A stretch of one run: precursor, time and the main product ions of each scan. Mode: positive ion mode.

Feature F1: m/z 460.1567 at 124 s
strong (>30%): 100.0830 198.0402 168.0804
medium (5-30%): 180.0275 107.0576 171.9860 351.0375 369.0486 348.1332 101.0861

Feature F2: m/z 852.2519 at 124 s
strong (>30%): 852.2538 850.2456 792.2321 790.2232 791.2269 793.2320
medium (5-30%): 794.2373 756.2602 196.0250 424.0906

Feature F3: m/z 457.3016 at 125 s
strong (>30%): 198.0398 100.0831 455.2827 168.0811
medium (5-30%): 107.0568 171.9857 180.0277 185.1080 343.1897 351.0365

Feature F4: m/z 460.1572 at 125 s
strong (>30%): 100.0829 198.0400
medium (5-30%): 107.0574 171.9854 180.0280 351.0380 369.0491 168.0814 199.0428 101.0875

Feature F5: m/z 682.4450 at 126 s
strong (>30%): 682.4435
medium (5-30%): 328.1796
weak (<5%): 310.1691 105.0404 196.1509 224.1493 164.0865 569.3604 290.1256 329.1873

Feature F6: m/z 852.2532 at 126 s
strong (>30%): 852.2533 850.2456 790.2225 792.2331
medium (5-30%): 791.2270 793.2365 794.2371 756.2575 424.0886 100.0831

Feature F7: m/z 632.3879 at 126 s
strong (>30%): 632.3877 392.1979
medium (5-30%): 519.3011 239.0737 366.1805 224.1499 393.1995 260.1110 377.2355 479.2722

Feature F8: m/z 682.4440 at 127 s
strong (>30%): 682.4444
medium (5-30%): 328.1810 105.0410 310.1690
weak (<5%): 224.1487 196.1517 164.0853 290.1252 100.0830 569.3646

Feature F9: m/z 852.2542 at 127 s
strong (>30%): 852.2537 850.2449 792.2314 790.2234 791.2255
medium (5-30%): 793.2354 794.2337 756.2600 424.0905 357.1711

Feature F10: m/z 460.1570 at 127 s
strong (>30%): 100.0829 198.0401
medium (5-30%): 107.0581 180.0270 351.0363 171.9844 369.0509 199.0433 101.0869 348.1332

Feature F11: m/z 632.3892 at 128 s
strong (>30%): 632.3884 392.1972
medium (5-30%): 239.0748 519.2996 366.1803 224.1479 278.1234 260.1133 377.2308 393.2039

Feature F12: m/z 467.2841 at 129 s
strong (>30%): 467.2836
medium (5-30%): 345.2060 331.1906
weak (<5%): 329.1744 346.2083 332.1945 465.2673 400.2531 412.2001 100.0823

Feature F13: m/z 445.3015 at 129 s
strong (>30%): 168.0808 136.0513 185.1090 309.2057
medium (5-30%): 323.2227 153.0800 169.0847 186.1118 310.2093
weak (<5%): 307.1911

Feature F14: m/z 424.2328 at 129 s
strong (>30%): 388.2541 102.0629 120.0757 390.2546 356.2266
medium (5-30%): 389.2585 88.0448 358.2206 357.2081 100.0822

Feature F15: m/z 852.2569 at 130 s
strong (>30%): 852.2570 357.1721 850.2444 790.2245 792.2316 793.2321 791.2253
medium (5-30%): 405.1411 452.3435 794.2356

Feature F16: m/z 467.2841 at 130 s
strong (>30%): 467.2838
medium (5-30%): 345.2057 331.1890
weak (<5%): 329.1732 346.2081 332.1936 330.1785 400.2513 412.2017 465.2682

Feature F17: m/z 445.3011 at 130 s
strong (>30%): 168.0808 136.0510 185.1089
medium (5-30%): 309.2065 323.2230 153.0793 169.0841 307.1911 186.1120 137.0546

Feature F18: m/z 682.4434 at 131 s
strong (>30%): 682.4435
medium (5-30%): 290.1268 164.0852 328.1810 310.1700 99.0152
weak (<5%): 105.0415 224.1481 291.1295 417.2329

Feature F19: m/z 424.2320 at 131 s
strong (>30%): 102.0623 388.2536 120.0756 356.2252 390.2516
medium (5-30%): 389.2554 370.2430 327.1508 357.2265 358.2188

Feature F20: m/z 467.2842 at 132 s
strong (>30%): 467.2845
medium (5-30%): 345.2061 331.1895 329.1751
weak (<5%): 346.2101 332.1942 330.1800 100.0829 465.2723 343.1891

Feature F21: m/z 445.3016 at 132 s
strong (>30%): 168.0808 136.0514 185.1091
medium (5-30%): 309.2064 323.2228 153.0796 307.1905 169.0848 186.1130 137.0548

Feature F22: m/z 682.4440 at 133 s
strong (>30%): 682.4441 164.0856 290.1269
medium (5-30%): 99.0147 417.2309 328.1821
weak (<5%): 310.1696 262.1303 165.0890 105.0418

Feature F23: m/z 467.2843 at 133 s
strong (>30%): 467.2838
medium (5-30%): 345.2062 331.1904 329.1739
weak (<5%): 346.2087 343.1916 332.1909 465.2628 330.1771 100.0845

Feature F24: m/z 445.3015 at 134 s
strong (>30%): 168.0808 185.1087 136.0513
medium (5-30%): 309.2060 323.2230 153.0796 307.1903 169.0840 137.0547
weak (<5%): 186.1118

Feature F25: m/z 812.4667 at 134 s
strong (>30%): 383.2825 430.1742 156.0793 199.1257 557.2759 256.1761
medium (5-30%): 213.1421 384.2873 812.4675 128.0816

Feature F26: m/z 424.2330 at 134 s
strong (>30%): 388.2539 102.0621 120.0755 356.2263
medium (5-30%): 389.2602 233.0799 105.0419 358.2190 390.2527 70.0308

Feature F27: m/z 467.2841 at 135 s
strong (>30%): 467.2839
medium (5-30%): 345.2054 331.1891
weak (<5%): 343.1905 329.1731 346.2090 332.1926 330.1787 465.2679 344.1946

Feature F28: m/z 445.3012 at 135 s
strong (>30%): 168.0808 136.0511 185.1091
medium (5-30%): 309.2065 153.0797 323.2232 169.0841 307.1904 321.2071 186.1124

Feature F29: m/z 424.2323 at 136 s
strong (>30%): 388.2540 102.0629 120.0757 356.2248 390.2520 389.2542
medium (5-30%): 105.0414 88.0445 121.0364 422.3193

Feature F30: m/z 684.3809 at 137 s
strong (>30%): 164.0857 290.1266 682.4436
medium (5-30%): 99.0147 417.2333 291.1290 262.1305 165.0893
weak (<5%): 328.1821 418.2343

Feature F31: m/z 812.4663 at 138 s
strong (>30%): 199.1261 383.2834 430.1742 156.0794 557.2774
medium (5-30%): 256.1767 128.0817 116.0439 359.1339 431.1761

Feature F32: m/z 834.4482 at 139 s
strong (>30%): 834.4493
medium (5-30%): 694.3271 695.3312
weak (<5%): 579.2577 580.2638 140.0831 214.0355 196.0258 470.1760 696.3335

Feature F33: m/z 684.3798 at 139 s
strong (>30%): 164.0859 290.1273 682.4445
medium (5-30%): 99.0147 291.1286 417.2318 165.0890 262.1296
weak (<5%): 328.1820 403.2144

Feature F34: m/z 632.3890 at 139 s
strong (>30%): 632.3884 392.1983
medium (5-30%): 260.1115 224.1485 519.3016 393.2019 377.2322 278.1244
weak (<5%): 220.1145 520.3060

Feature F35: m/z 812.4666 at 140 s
strong (>30%): 199.1259 430.1740 383.2833 557.2786 156.0797
medium (5-30%): 256.1770 359.1337 128.0817 116.0438 454.3235

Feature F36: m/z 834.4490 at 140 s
strong (>30%): 834.4488
medium (5-30%): 694.3271 214.0358 695.3326
weak (<5%): 158.0958 196.0256 579.2606 591.0770 818.2318 171.9855

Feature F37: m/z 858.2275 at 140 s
strong (>30%): 822.2503 858.2277 823.2541 824.2505
medium (5-30%): 825.2534 595.0960 357.1718
weak (<5%): 826.2471 397.2999 778.2602

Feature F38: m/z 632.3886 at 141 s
strong (>30%): 632.3883 392.1986
medium (5-30%): 224.1496 519.3011 260.1139 393.1993 246.1328 278.1267
weak (<5%): 261.1131 364.1725

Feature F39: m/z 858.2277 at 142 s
strong (>30%): 822.2512 858.2285 824.2488 823.2539
medium (5-30%): 825.2508 595.0911
weak (<5%): 826.2523 778.2587 750.1918 424.0906

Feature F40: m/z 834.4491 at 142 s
strong (>30%): 834.4470
medium (5-30%): 214.0360 158.0958 196.0238 694.3292 591.0775 367.0350 171.9857 818.2344 140.0832

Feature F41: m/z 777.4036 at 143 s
strong (>30%): 164.0851 487.2361 431.2069 586.3045 192.0826
medium (5-30%): 220.0801 777.4003 349.1280 488.2383 587.3072

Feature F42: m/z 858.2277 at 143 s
strong (>30%): 822.2496 858.2272 824.2490 823.2534
medium (5-30%): 825.2517 595.0950 214.0358
weak (<5%): 826.2507 397.3011 778.2593

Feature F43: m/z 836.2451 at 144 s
strong (>30%): 834.4489 214.0364 158.0955 196.0241 171.9860 591.0786 367.0342
medium (5-30%): 140.0836 593.0750 818.2356

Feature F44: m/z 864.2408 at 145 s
strong (>30%): 214.0361 196.0242 126.0654 591.0782 804.2166 171.9854 367.0337 580.1765 186.0929 864.2396

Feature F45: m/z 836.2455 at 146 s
strong (>30%): 214.0365 196.0238 158.0957 171.9856 367.0330 591.0762 140.0832 834.4492 818.2318 593.0740

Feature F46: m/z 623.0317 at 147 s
strong (>30%): 623.0317 540.0039 477.9853
medium (5-30%): 558.0150 475.9903 393.9635 455.9833 413.9707 415.9674 541.0076

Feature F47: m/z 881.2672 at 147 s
strong (>30%): 790.2234 850.2448 826.2006
medium (5-30%): 791.2279 864.2393 851.2488 866.2391 591.0795 196.0247 804.2175

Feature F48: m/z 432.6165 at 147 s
strong (>30%): 214.0362 196.0243 171.9857 107.0575 367.0352
medium (5-30%): 126.0655 385.0442 200.0200 144.0782 215.0403

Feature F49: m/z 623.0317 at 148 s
strong (>30%): 623.0316 540.0035 477.9851
medium (5-30%): 558.0145 475.9900 393.9642 455.9828 413.9702 415.9670 331.9448

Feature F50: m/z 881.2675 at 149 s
strong (>30%): 790.2234 850.2457 826.2004
medium (5-30%): 791.2267 864.2399 866.2374 851.2461 196.0243 804.2172 214.0360

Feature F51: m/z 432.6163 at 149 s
strong (>30%): 214.0361 196.0242 107.0568 367.0331 171.9854
medium (5-30%): 126.0656 385.0456 200.0187 144.0777 143.0390

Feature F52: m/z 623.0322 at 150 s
strong (>30%): 623.0317 540.0045 477.9858 558.0156
medium (5-30%): 393.9636 475.9896 455.9831 413.9709 415.9679 331.9443

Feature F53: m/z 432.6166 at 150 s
strong (>30%): 214.0358 196.0243 107.0573 367.0329 171.9856
medium (5-30%): 200.0191 126.0654 385.0449 182.0073 144.0775

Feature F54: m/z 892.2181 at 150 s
strong (>30%): 889.2224 890.2184 792.2222 888.2205 793.2253 852.2448 853.2462 791.2269
medium (5-30%): 790.2240 794.2231

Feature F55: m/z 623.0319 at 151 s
strong (>30%): 623.0319 540.0042 477.9862
medium (5-30%): 558.0152 475.9903 393.9643 455.9836 415.9664 413.9709 331.9445

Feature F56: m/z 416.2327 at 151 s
strong (>30%): 380.2090 398.2214 382.2079 153.0384
medium (5-30%): 400.2191 344.2308 416.2326 381.2119 399.2248 166.0468

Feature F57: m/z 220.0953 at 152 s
strong (>30%): 143.0492 128.0364 220.0954 115.0268
medium (5-30%): 92.0197 142.0410 203.0671 218.0795 204.0631 205.0701

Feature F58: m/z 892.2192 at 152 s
strong (>30%): 889.2231 890.2186 792.2233 888.2190 793.2249 852.2454 853.2460 791.2256
medium (5-30%): 790.2222 794.2238

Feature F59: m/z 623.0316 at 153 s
strong (>30%): 623.0316 540.0040 477.9857
medium (5-30%): 558.0155 393.9645 475.9899 455.9828 413.9700 415.9672 331.9443

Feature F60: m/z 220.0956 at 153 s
strong (>30%): 143.0489 128.0366 220.0957 115.0268
medium (5-30%): 92.0193 142.0413 204.0646 205.0703 218.0785 144.0535

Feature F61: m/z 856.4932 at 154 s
strong (>30%): 357.1724 405.1413 452.3438
medium (5-30%): 358.1767 484.2769 481.2990 325.2393 272.1151 453.3464 485.2791

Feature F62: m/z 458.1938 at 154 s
strong (>30%): 168.0810 185.1090 323.2230 136.0511
medium (5-30%): 153.0793 324.2246 169.0837 321.2067 186.1119
weak (<5%): 137.0541

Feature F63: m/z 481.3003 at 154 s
strong (>30%): 481.3001
medium (5-30%): 345.2059
weak (<5%): 343.1914 346.2095 479.2840 178.1025 344.1939 327.1735 238.1287 347.2116

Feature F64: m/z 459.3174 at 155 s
strong (>30%): 168.0808 185.1090 323.2228 136.0511
medium (5-30%): 153.0793 324.2255 169.0840 321.2064 186.1121 137.0550

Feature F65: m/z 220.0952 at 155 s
strong (>30%): 143.0489 128.0365 220.0950 115.0273
medium (5-30%): 92.0193 142.0414 205.0697 204.0639 144.0514 129.0405

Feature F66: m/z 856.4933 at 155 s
strong (>30%): 357.1732 481.3006 405.1416 452.3441
medium (5-30%): 484.2778 358.1755 482.3037 325.2386 272.1165 532.2428

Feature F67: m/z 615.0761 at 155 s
strong (>30%): 224.1483 579.0992 581.0973
medium (5-30%): 580.1000 450.1080 225.1508 408.0949 582.0991 198.0401 452.1077

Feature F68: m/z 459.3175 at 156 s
strong (>30%): 168.0808 185.1090 136.0512 323.2228
medium (5-30%): 153.0795 169.0843 321.2073 324.2257 186.1120
weak (<5%): 137.0546

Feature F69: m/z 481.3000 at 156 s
strong (>30%): 481.3001
medium (5-30%): 345.2059 343.1898
weak (<5%): 346.2095 479.2827 344.1929

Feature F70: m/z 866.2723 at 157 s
strong (>30%): 866.2757 806.2530 864.2618
medium (5-30%): 804.2396 808.2540 807.2568 481.3004 770.2776 805.2423 809.2551

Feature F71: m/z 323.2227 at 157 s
strong (>30%): 168.0807 136.0511
medium (5-30%): 185.1089 137.0547 153.0794 169.0836
weak (<5%): 108.0530 93.0391 323.2244 150.0691

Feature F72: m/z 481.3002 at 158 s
strong (>30%): 481.3000
medium (5-30%): 345.2061 343.1903
weak (<5%): 346.2089 479.2859 344.1933 478.2900

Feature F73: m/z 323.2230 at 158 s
strong (>30%): 168.0808 136.0511
medium (5-30%): 185.1090 169.0845 137.0554 108.0527 153.0795
weak (<5%): 93.0396 108.0158 150.0682

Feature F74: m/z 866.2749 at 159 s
strong (>30%): 866.2736 806.2513 864.2597
medium (5-30%): 804.2394 807.2556 808.2517 770.2786 481.2999 805.2415 771.2812

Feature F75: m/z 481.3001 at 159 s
strong (>30%): 481.2997
medium (5-30%): 343.1901 345.2059
weak (<5%): 479.2838 346.2092 344.1932

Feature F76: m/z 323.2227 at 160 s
strong (>30%): 168.0807 136.0511
medium (5-30%): 185.1090 169.0837 153.0796 137.0541 108.0528
weak (<5%): 108.0161 93.0398 186.1121

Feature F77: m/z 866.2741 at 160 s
strong (>30%): 866.2744 806.2510 864.2611
medium (5-30%): 808.2520 807.2549 804.2406 770.2780 481.2993 805.2427 809.2582

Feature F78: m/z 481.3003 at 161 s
strong (>30%): 481.2997
medium (5-30%): 345.2056 343.1900
weak (<5%): 346.2086 479.2850 344.1933

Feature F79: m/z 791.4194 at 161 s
strong (>30%): 164.0853 445.2221 501.2501 600.3203 791.4185 192.0829 220.0801
medium (5-30%): 363.1402 601.3229 310.1476

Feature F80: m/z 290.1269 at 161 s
strong (>30%): 164.0854 99.0147
medium (5-30%): 165.0884 149.0601
weak (<5%): 121.0371 100.0179 132.0557 133.0621 123.0547 135.0558

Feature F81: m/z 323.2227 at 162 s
strong (>30%): 168.0806 136.0510
medium (5-30%): 185.1090 169.0842 153.0787 137.0551 108.0533
weak (<5%): 150.0681 93.0394 81.0381

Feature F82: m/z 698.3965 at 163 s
strong (>30%): 164.0854 290.1267
medium (5-30%): 417.2324 99.0147 291.1300 262.1302 165.0888 418.2358
weak (<5%): 224.1484 263.1338

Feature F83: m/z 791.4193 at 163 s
strong (>30%): 164.0856 445.2220 501.2503 600.3207 192.0828 791.4186 220.0802
medium (5-30%): 363.1405 601.3235 310.1474

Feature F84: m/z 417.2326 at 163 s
strong (>30%): 164.0854
medium (5-30%): 99.0148 165.0885 290.1262 121.0390
weak (<5%): 262.1296 291.1289 149.0596 415.1778 415.6797

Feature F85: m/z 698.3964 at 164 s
strong (>30%): 164.0854 290.1265
medium (5-30%): 99.0147 417.2322 291.1301 165.0888 262.1302 418.2355
weak (<5%): 224.1482 292.1324

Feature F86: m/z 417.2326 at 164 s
strong (>30%): 164.0854
medium (5-30%): 99.0147 165.0888 290.1261 121.0383
weak (<5%): 262.1302 291.1281 100.0184 149.0601 415.1765

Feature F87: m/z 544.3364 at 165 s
strong (>30%): 164.0856 290.1264
medium (5-30%): 99.0148 224.1484 165.0885 291.1299 156.0794 262.1297
weak (<5%): 128.0819 417.2316

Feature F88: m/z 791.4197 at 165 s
strong (>30%): 164.0854 445.2224 600.3210 501.2511 192.0828 791.4202 220.0798
medium (5-30%): 363.1403 601.3239 310.1474

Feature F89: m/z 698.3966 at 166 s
strong (>30%): 164.0855 290.1268
medium (5-30%): 417.2325 99.0148 291.1303 165.0889 262.1303 418.2360
weak (<5%): 224.1480 544.3361

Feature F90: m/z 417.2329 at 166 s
strong (>30%): 164.0852
medium (5-30%): 99.0149 165.0890 290.1266 121.0383
weak (<5%): 396.2055 262.1302 398.2010 397.2088 291.1302

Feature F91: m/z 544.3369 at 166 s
strong (>30%): 164.0853 290.1264
medium (5-30%): 99.0148 224.1483 165.0889 291.1306 262.1306 156.0787 417.2331 128.0812

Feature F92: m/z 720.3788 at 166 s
strong (>30%): 720.3787
medium (5-30%): 431.2399
weak (<5%): 312.1105 432.2435 313.1137 622.3417 556.2542

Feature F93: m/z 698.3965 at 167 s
strong (>30%): 164.0856 290.1271
medium (5-30%): 99.0148 417.2329 291.1306 262.1305 165.0890 418.2362
weak (<5%): 224.1485 263.1338

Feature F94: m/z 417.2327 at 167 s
strong (>30%): 164.0855
medium (5-30%): 99.0147 165.0885 290.1261
weak (<5%): 378.2391 398.2040 396.2052 121.0380 397.2079 262.1295

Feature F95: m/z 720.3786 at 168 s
strong (>30%): 720.3784
medium (5-30%): 431.2397
weak (<5%): 312.1107 432.2453 313.1143 622.3432 291.1561 224.1485 556.2579

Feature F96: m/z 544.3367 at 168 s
strong (>30%): 164.0856 290.1264
medium (5-30%): 99.0147 224.1488 165.0888 291.1302 156.0809 262.1296 128.0810
weak (<5%): 417.2311

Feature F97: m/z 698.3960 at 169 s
strong (>30%): 164.0855 290.1266
medium (5-30%): 99.0147 417.2324 291.1300 165.0887 262.1302
weak (<5%): 418.2357 224.1477 292.1320

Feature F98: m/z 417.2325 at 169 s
strong (>30%): 164.0855
medium (5-30%): 378.2387 99.0149 165.0891 379.2423 290.1283 398.2034 360.2278 396.2066 397.2084

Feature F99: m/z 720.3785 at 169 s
strong (>30%): 720.3787
medium (5-30%): 431.2407
weak (<5%): 312.1102 224.1485 432.2424 313.1109 622.3361

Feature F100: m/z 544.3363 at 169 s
strong (>30%): 164.0856 290.1263
medium (5-30%): 99.0145 224.1491 165.0897 291.1321 262.1304
weak (<5%): 417.2319 156.0814 128.0808

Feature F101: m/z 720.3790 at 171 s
strong (>30%): 720.3778
medium (5-30%): 224.1487 312.1128 431.2400 421.2272
weak (<5%): 225.1523 556.2605 432.2442 279.0400 156.1147

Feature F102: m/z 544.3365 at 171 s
strong (>30%): 164.0855 290.1259 99.0146
medium (5-30%): 224.1472 153.0340 165.0882 516.3337 291.1313 197.1113 262.1320

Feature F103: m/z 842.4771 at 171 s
strong (>30%): 383.2816 357.1734 211.1255 156.0787 256.1764 442.1743 183.1286 384.2870
medium (5-30%): 569.2755 359.1327

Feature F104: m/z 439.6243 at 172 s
strong (>30%): 214.0364 196.0240 107.0574 171.9852 367.0347
medium (5-30%): 140.0826 385.0447 158.0950 143.0380 215.0390

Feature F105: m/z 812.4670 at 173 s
strong (>30%): 369.2675 444.1906 156.0794 242.1601 359.1343 571.2938
medium (5-30%): 445.1931 116.0437 454.3222 182.0980

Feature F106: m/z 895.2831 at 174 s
strong (>30%): 804.2397 864.2614
medium (5-30%): 840.2162 878.2565 805.2437 880.2529 196.0242 865.2645 591.0778 214.0360

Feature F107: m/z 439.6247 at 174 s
strong (>30%): 214.0362 196.0243 107.0572 367.0338 171.9852 140.0830
medium (5-30%): 385.0456 158.0950 215.0390 153.9735

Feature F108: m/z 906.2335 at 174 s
strong (>30%): 903.2396 904.2354 806.2387 902.2371 866.2611 807.2408 867.2622
medium (5-30%): 805.2427 804.2401 808.2391

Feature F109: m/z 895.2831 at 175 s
strong (>30%): 804.2397 864.2614 840.2164
medium (5-30%): 878.2547 805.2422 880.2533 196.0242 865.2639 591.0778 214.0363

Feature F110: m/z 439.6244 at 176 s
strong (>30%): 214.0361 196.0243 107.0573 367.0343 171.9857
medium (5-30%): 140.0831 385.0460 158.0960 143.0384 228.1441

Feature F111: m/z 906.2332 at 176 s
strong (>30%): 903.2380 904.2347 806.2386 902.2359 866.2604 807.2404 867.2620
medium (5-30%): 805.2426 804.2399 865.2651

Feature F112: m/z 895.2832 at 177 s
strong (>30%): 804.2394 864.2612
medium (5-30%): 840.2153 805.2429 878.2563 865.2643 880.2547 196.0242 214.0363 140.0831

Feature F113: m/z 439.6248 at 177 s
strong (>30%): 214.0360 196.0238 107.0572 367.0327 171.9855
medium (5-30%): 140.0824 385.0460 158.0962 215.0386 153.9736

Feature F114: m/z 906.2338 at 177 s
strong (>30%): 903.2390 904.2356 806.2385 902.2366 866.2604 807.2404 867.2626
medium (5-30%): 805.2444 804.2404 865.2658

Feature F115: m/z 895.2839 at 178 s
strong (>30%): 804.2397 864.2618
medium (5-30%): 840.2174 805.2441 878.2566 214.0366 865.2640 196.0243 140.0830 880.2549

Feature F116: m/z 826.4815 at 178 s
strong (>30%): 383.2835 444.1897 142.0623 557.2776 270.1936 359.1347
medium (5-30%): 384.2864 199.1261 826.4801 445.1938

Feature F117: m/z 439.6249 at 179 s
strong (>30%): 214.0365 196.0243 107.0570 171.9851 140.0840 367.0336
medium (5-30%): 385.0457 143.0376 158.0942 402.2370

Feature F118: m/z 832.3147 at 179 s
strong (>30%): 832.3159 772.2945
medium (5-30%): 773.2986 383.2839 384.2868 446.1889 774.2933 142.0621 392.1424 270.1934

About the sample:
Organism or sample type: Moorena bouillonii
MS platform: impact HD
Study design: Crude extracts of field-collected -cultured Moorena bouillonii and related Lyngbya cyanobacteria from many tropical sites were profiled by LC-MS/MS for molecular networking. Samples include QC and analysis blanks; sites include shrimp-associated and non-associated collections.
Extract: dichloromethane-methanol (2:1)
Latitude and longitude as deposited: 13.44 N, 144.63 E
Setting: Guam
Material: cyanobacterial biomass
Shrimp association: shrimp
Title: Moorena bouillonii extracts
MassIVE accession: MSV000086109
